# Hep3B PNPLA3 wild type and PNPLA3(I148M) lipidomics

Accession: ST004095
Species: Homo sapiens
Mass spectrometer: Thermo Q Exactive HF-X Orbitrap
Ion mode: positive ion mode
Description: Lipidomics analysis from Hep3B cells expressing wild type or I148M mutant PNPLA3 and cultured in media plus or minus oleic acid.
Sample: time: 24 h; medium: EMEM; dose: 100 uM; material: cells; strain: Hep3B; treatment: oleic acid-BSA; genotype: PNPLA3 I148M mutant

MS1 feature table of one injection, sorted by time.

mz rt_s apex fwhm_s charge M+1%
1505.1337 703 1.2e6 18 - -
690.5427 704 2.5e6 13 1 45
653.5498 704 2.2e6 9 1 61
214.3629 704 2.0e6 32 - -
796.5245 704 1.4e6 19 - -
860.5410 704 1.1e6 9 - -
770.5090 704 1.1e6 10 - -
1478.1143 704 1.1e6 12 1 77
666.6588 704 7.7e5 17 - -
714.9312 704 6.9e5 5 - -
1495.1438 705 1.8e6 20 1 86
496.4201 705 8.2e5 11 - -
753.9785 705 6.8e5 3 - -
754.6968 706 2.4e6 14 - -
1473.1616 706 1.6e6 8 1 120
1485.1611 706 1.6e6 12 1 72
1565.1444 706 8.7e5 8 1 117
1506.2205 707 6.7e6 9 - -
804.5530 707 5.2e6 8 1 56
1511.1768 707 2.7e6 10 1 97
797.6504 707 1.7e6 16 - -
1533.1574 707 1.3e6 8 - -
753.2365 707 1.2e6 10 - -
764.6007 708 1.2e6 5 2 86
892.5883 708 7.5e5 7 - -
1515.1263 708 5.8e5 6 - -
615.5350 709 1.1e6 6 - -
780.5912 709 7.5e5 16 - -
302.7936 709 7.1e5 4 - -
1507.2248 710 5.9e6 10 1 52
759.7009 710 4.2e6 7 - -
791.5730 710 3.5e6 16 - -
1537.1932 710 3.3e6 13 1 100
760.7154 710 1.8e6 6 - -
826.5591 710 1.6e6 14 1 53
750.5808 710 1.2e6 16 - -
1541.1440 710 1.1e6 11 - -
659.5128 710 7.9e5 10 - -
758.6737 710 7.1e5 5 - -
1499.1750 711 5.0e6 10 1 79
751.5996 711 2.1e6 10 - -
740.6392 711 1.6e6 13 - -
1530.1487 711 1.6e6 11 1 104
752.5753 711 1.6e6 15 - -
1563.2052 711 9.6e5 11 - -
1540.2038 711 8.2e5 6 - -
759.6578 711 8.1e5 11 - -
1529.2047 712 9.1e5 8 - -
856.5824 712 8.5e5 17 - -
520.5082 712 8.6e5 6 - -
798.6542 712 7.9e5 14 - -
1561.1874 712 7.3e5 10 - -
1052.7100 713 3.2e6 9 1 77
777.6027 713 3.1e6 15 - -
788.5949 713 9.8e5 10 - -
1492.1309 713 9.6e5 11 1 96
538.5186 713 6.4e5 7 - -
860.6163 714 2.7e6 17 1 65
1521.1571 714 1.3e6 22 - -
584.4730 714 1.2e6 62 - -
743.6046 714 1.1e6 16 - -
682.5398 714 8.4e5 8 1 62
570.5466 715 2.0e6 6 1 32
710.5599 715 1.4e6 8 - -
831.5696 716 1.3e6 9 - -
672.5249 716 1.0e6 52 - -
732.5143 716 6.6e5 7 - -
1479.1133 716 6.3e5 5 - -
818.6053 717 3.3e6 31 1 48
1488.0987 717 9.4e5 13 1 101
777.5650 717 8.4e5 12 - -
843.5822 717 8.0e5 14 - -
302.7928 717 6.3e5 16 - -
564.5060 717 5.5e5 6 - -
339.2891 718 2.6e6 9 1 27
684.2028 718 1.3e6 11 - -
1552.1291 718 1.3e6 16 - -
341.3046 718 1.3e6 8 - -
1556.1635 718 8.9e5 14 1 80
1497.1506 718 8.6e5 17 - -
246.1011 718 7.5e5 48 - -
601.5189 719 4.0e6 9 1 34
1519.1456 719 2.0e6 10 1 78
367.3204 719 1.5e6 8 - -
868.5880 719 1.1e6 8 - -
807.6370 719 1.1e6 9 - -
765.5246 719 1.0e6 11 - -
803.5781 719 1.0e6 6 - -
932.6203 719 9.5e5 10 - -
591.5345 719 8.6e5 7 - -
848.5548 719 7.7e5 11 - -
1545.1648 719 7.2e5 10 - -
655.5651 719 6.7e5 10 - -
830.5666 719 1.7e6 20 - -
563.5031 719 1.4e6 9 - -
1512.0974 719 1.2e6 9 1 87
1508.0701 719 1.1e6 4 1 77
1550.1164 719 1.0e6 9 - -
1516.1213 719 7.4e5 8 - -
1576.1306 720 1.1e6 10 1 80
1525.1930 720 8.4e5 10 - -
778.8990 720 6.3e5 17 - -
625.5188 721 4.1e6 9 1 44
818.5679 721 3.4e6 10 1 53
911.5610 721 1.9e6 8 - -
772.6677 721 1.4e6 14 - -
1532.0683 721 9.6e5 4 1 79
772.6506 721 9.5e5 14 - -
759.6937 721 7.0e5 12 - -
803.8968 721 5.3e5 11 - -
889.5797 722 7.7e6 6 1 54
1534.0834 722 2.3e6 7 1 72
1655.1104 722 1.2e6 4 1 76
1551.1184 722 9.8e5 6 - -
810.5107 722 8.9e5 10 - -
1544.1528 722 7.5e5 6 - -
1658.1290 722 6.6e5 6 - -
674.5102 722 5.7e5 17 - -
930.6059 723 1.4e6 6 1 72
651.5345 723 1.3e6 13 1 57
685.2038 723 9.5e5 21 - -
1578.1441 723 9.0e5 10 1 84
694.5649 723 7.9e5 14 - -
832.5827 724 5.9e6 34 1 55
822.6002 724 5.5e6 19 - -
1514.1121 724 1.5e6 14 1 84
653.5491 724 1.3e6 7 - -
702.5360 724 1.1e6 61 - -
912.5665 724 9.7e5 7 - -
804.5904 724 9.5e5 14 1 60
632.5247 724 8.7e5 15 - -
1522.1623 724 7.7e5 20 - -
627.5342 725 5.4e6 10 1 48
1536.0957 725 1.6e6 8 1 111
810.5308 725 1.1e6 25 - -
1553.1316 725 1.0e6 17 - -
1558.0823 725 6.6e5 9 - -
1511.0855 725 6.1e5 10 - -
692.5585 725 4.8e6 22 1 40
790.5360 725 3.6e6 10 1 45
1498.0823 725 1.0e6 9 1 96
1560.1002 725 9.6e5 10 1 74
1502.1087 725 6.4e5 8 - -
823.6037 726 3.0e6 20 1 35
717.5612 726 2.4e6 20 - -
589.5184 726 2.1e6 10 1 54
752.5212 726 1.0e6 7 - -
850.5593 726 8.8e5 12 - -
1564.1245 726 6.7e5 12 1 91
713.6554 728 3.1e6 10 1 54
1306.0644 728 1.1e6 5 - -
1332.0808 728 9.0e5 9 1 78
754.5859 728 7.3e5 5 - -
1501.0980 728 6.6e5 16 - -
1527.1161 728 6.5e5 10 1 67
1308.0682 728 5.2e5 4 - -
716.5580 729 5.6e6 22 - -
638.6073 729 2.0e6 6 1 42
577.4784 729 1.4e6 8 - -
1371.1001 729 5.8e5 7 - -
583.5099 729 5.7e5 9 - -
264.2684 730 5.6e6 6 1 17
502.4979 730 4.5e6 6 1 37
613.5188 730 3.2e6 7 1 45
695.6447 730 7.3e5 5 - -
438.3787 730 7.3e5 24 - -
708.6090 730 6.5e5 23 - -
735.6375 730 5.2e5 4 - -
1076.0310 731 2.5e6 5 1 84
282.2788 731 1.1e6 9 - -
1635.5244 731 9.1e5 4 1 138
1307.0678 731 8.4e5 7 - -
490.4980 731 7.1e5 5 - -
1344.0785 731 7.0e5 7 - -
1082.0394 731 6.8e5 4 - -
1313.1064 731 6.5e5 6 1 108
658.5961 731 6.4e5 31 - -
1113.9880 731 6.1e5 5 1 69
582.5565 732 5.3e6 8 1 33
576.4750 732 3.5e6 9 - -
227.0701 732 1.0e6 34 - -
890.6562 732 9.4e5 6 - -
1370.0953 732 6.0e5 6 - -
668.6170 732 1.1e6 30 - -
693.6865 732 8.7e5 7 1 53
1124.9765 733 1.3e6 9 1 74
772.5197 733 8.9e5 4 - -
582.5094 733 7.4e5 12 - -
666.6015 733 7.4e5 31 - -
313.3210 733 7.2e5 28 - -
776.5441 734 6.8e6 12 1 46
686.6273 734 4.6e6 40 - -
840.5723 734 2.4e6 12 1 49
591.5343 734 1.4e6 14 1 47
719.6078 734 1.4e6 11 1 45
702.6511 734 1.3e6 22 1 47
802.5619 734 1.2e6 11 1 46
600.4678 734 1.0e6 50 - -
864.5749 734 9.8e5 11 1 58
848.6180 734 7.7e5 21 - -
526.5192 734 6.1e5 5 - -
718.6457 735 1.1e6 40 - -
684.6113 735 8.0e5 35 - -
679.4696 735 6.3e5 7 - -
918.6062 736 3.1e6 7 1 51
641.5497 736 2.2e6 7 1 47
658.5405 736 1.7e6 7 1 39
587.4643 736 1.1e6 14 1 48
663.4949 736 1.0e6 10 1 44
838.5585 737 6.6e6 10 1 48
681.6502 737 5.4e6 39 - -
886.6317 737 1.5e6 11 1 53
901.5792 737 1.0e6 7 1 54
496.4204 737 8.7e5 35 - -
615.4871 737 6.4e5 19 - -
700.6060 737 6.1e5 32 - -
836.5434 738 3.4e6 14 1 50
468.3893 738 7.6e5 7 - -
833.6531 738 5.3e5 10 - -
570.4572 739 1.9e6 39 - -
658.5097 739 1.5e6 55 - -
687.6315 739 1.4e6 28 - -
657.5926 739 1.2e6 26 - -
683.6567 739 6.6e5 26 - -
452.3941 739 5.1e5 16 - -
667.6130 739 1.8e6 34 - -
274.2738 739 1.6e6 28 - -
683.6083 739 1.6e6 32 - -
707.6046 739 1.1e6 23 - -
699.6037 739 1.1e6 33 - -
572.5247 739 8.6e5 7 1 47
730.6818 739 8.4e5 10 - -
561.4487 739 5.7e5 5 1 50
745.6560 740 2.6e6 15 - -
844.5845 740 2.3e6 8 1 48
742.5741 740 1.6e6 18 - -
608.5248 740 6.7e5 7 1 49
719.6486 740 6.4e5 12 - -
704.6302 740 5.1e5 19 - -
820.5786 741 1.2e6 10 - -
724.6046 741 1.1e6 22 - -
613.4799 741 7.1e5 7 - -
682.6536 742 2.4e6 35 - -
665.6549 742 2.1e6 33 1 47
614.4837 742 2.0e6 28 - -
729.6607 742 1.6e6 18 - -
571.4609 742 6.7e5 31 - -
659.5132 742 6.0e5 28 - -
702.6216 743 7.4e6 38 1 29
526.4313 743 1.7e6 39 1 32
586.5164 743 1.3e6 8 1 56
556.4416 743 1.1e6 26 1 46
790.5755 743 7.5e5 10 - -
707.4907 743 5.6e5 15 - -
665.5981 744 1.5e6 28 - -
577.5188 745 2.5e6 12 1 40
723.6015 745 2.1e6 19 - -
512.4153 745 1.1e6 27 - -
704.5551 745 6.6e5 8 1 63
718.5738 746 8.0e6 17 1 41
858.5973 746 4.4e6 5 1 61
603.5341 746 2.4e6 8 1 47
882.5971 746 1.9e6 5 1 58
644.4943 746 1.3e6 35 - -
540.4469 746 1.2e6 34 - -
628.4992 746 1.1e6 34 - -
632.5246 746 1.0e6 3 - -
856.5817 747 2.9e6 5 1 54
744.5891 747 2.4e6 9 1 53
780.5908 747 1.9e6 5 - -
820.6215 747 1.5e6 4 - -
772.5258 748 3.5e6 4 - -
564.5342 748 2.9e6 8 - -
546.5241 748 2.3e6 10 1 44
757.6191 748 2.1e6 7 1 72
778.6056 748 1.1e6 5 - -
732.6489 748 9.3e5 5 - -
728.7813 748 3.0e6 5 - -
740.4258 748 3.0e6 5 - -
1570.1783 748 2.9e6 3 1 65
932.6228 748 2.8e6 5 1 62
655.5655 748 2.1e6 5 - -
798.5391 748 1.9e6 10 - -
1138.8574 749 2.8e6 5 - -
1517.1316 749 2.5e6 4 1 88
1594.1775 749 1.7e6 3 - -
1545.1618 750 1.0e6 5 - -
1596.1919 751 3.1e6 5 1 70
1528.1322 752 1.8e6 11 - -
795.5705 753 6.4e6 17 - -
760.1811 753 4.7e6 11 - -
772.0749 753 2.3e6 8 - -
779.5583 753 2.2e6 8 2 94
1901.4513 753 2.1e6 4 - -
906.6054 754 3.4e6 5 1 56
1531.6525 754 2.9e6 4 1 69
629.5501 754 2.9e6 7 - -
761.2131 754 2.2e6 8 - -
1542.1423 754 2.0e6 3 - -
1151.3637 754 1.8e6 5 2 129
767.7736 754 5.2e6 13 - -
1900.9531 754 3.8e6 6 - -
760.4791 755 7.5e6 3 - -
1900.4510 755 3.8e6 7 - -
761.1884 755 2.4e6 7 - -
760.9681 756 5.9e6 12 1 50
755.4755 757 5.5e6 12 - -
214.3626 757 5.4e6 27 - -
760.7582 757 3.5e6 12 - -
1913.9616 757 2.7e6 6 - -
760.4335 758 4.3e6 5 - -
302.7896 758 2.0e6 32 - -
652.5383 759 2.5e6 5 - -
734.5299 759 2.2e6 9 - -
651.5346 760 3.5e6 9 - -
785.0847 760 2.0e6 6 - -
692.5227 761 6.0e6 7 - -
733.5576 761 1.4e6 4 - -
786.1783 762 3.3e6 12 - -
1177.8808 762 2.9e6 3 - -
787.0201 763 3.5e6 13 - -
1571.1779 763 2.6e6 17 - -
840.5734 764 4.7e6 10 - -
781.1784 764 4.1e6 10 - -
693.5254 764 2.4e6 9 - -
786.7104 765 6.8e6 15 1 54
794.1086 765 4.2e6 9 - -
797.5890 765 1.9e6 7 2 90
631.5662 766 3.8e6 9 1 51
908.6226 766 2.9e6 7 - -
787.1999 766 2.0e6 12 - -
788.0220 766 2.0e6 8 - -
757.6221 767 4.8e6 12 1 58
841.5785 767 2.4e6 11 - -
1436.0684 767 7.0e6 6 1 82
1596.1929 767 2.6e6 17 - -
214.3663 767 1.9e6 11 - -
891.5928 767 1.9e6 6 - -
791.6163 767 1.9e6 15 - -
882.6064 768 7.1e6 6 1 45
865.5786 768 3.7e6 3 1 66
740.5197 768 2.3e6 8 1 47
814.5594 768 2.3e6 17 - -
786.7351 769 4.2e6 12 - -
824.5560 769 1.9e6 8 - -
1597.1960 772 3.2e6 12 - -
1001.9044 772 2.0e6 3 - -
834.5992 772 1.2e6 4 - -
214.3594 773 3.4e6 10 - -
1869.3959 773 1.8e6 5 - -
302.7942 773 1.3e6 10 - -
750.5310 774 3.1e6 9 1 66
738.6472 774 2.9e6 9 1 69
744.1702 774 1.8e6 6 - -
1902.9201 774 1.4e6 5 - -
764.5425 775 5.3e6 11 1 50
744.1876 775 2.1e6 8 - -
1598.2010 775 1.8e6 12 - -
1860.3761 776 3.1e6 6 2 118
1510.0861 776 2.2e6 6 1 93
1880.8960 776 2.0e6 3 2 182
1500.0944 776 1.3e6 5 - -
828.5077 776 1.1e6 6 - -
1893.9000 777 1.7e6 6 - -
863.6341 778 2.2e6 25 - -
1000.9001 779 2.0e6 10 - -
654.5528 779 1.1e6 4 - -
1540.1172 780 4.0e6 11 1 47
1562.1155 780 5.1e6 11 1 84
1534.0968 780 3.0e6 5 1 122
1005.8564 780 1.8e6 10 1 75
579.5340 780 1.1e6 8 - -
1580.1634 781 2.9e6 15 1 93
1908.3769 781 1.7e6 4 1 95
1001.9057 781 1.5e6 7 - -
1908.8782 781 1.4e6 5 2 122
214.3604 782 2.8e6 5 - -
1516.1170 782 1.8e6 9 - -
1584.1173 782 1.6e6 12 1 94
1918.3981 782 1.6e6 4 - -
963.9050 783 5.3e6 10 1 57
1931.3794 783 2.2e6 3 1 84
1929.9023 783 1.6e6 3 1 62
607.5568 783 1.2e6 11 - -
341.3047 783 1.1e6 5 - -
552.5345 783 1.1e6 5 - -
1922.3852 783 9.2e5 5 - -
762.3686 784 4.2e6 6 - -
774.8141 784 4.0e6 6 - -
1579.1515 784 2.5e6 9 - -
793.5661 784 2.5e6 15 - -
763.3542 784 2.1e6 7 - -
1919.8760 784 1.8e6 5 2 125
806.5050 784 1.5e6 9 - -
774.8233 785 3.0e6 9 1 66
1486.0834 785 2.7e6 7 1 81
534.5239 785 1.4e6 6 - -
1564.1231 786 3.2e6 11 1 45
760.6477 786 2.3e6 11 - -
766.7532 786 1.4e6 20 - -
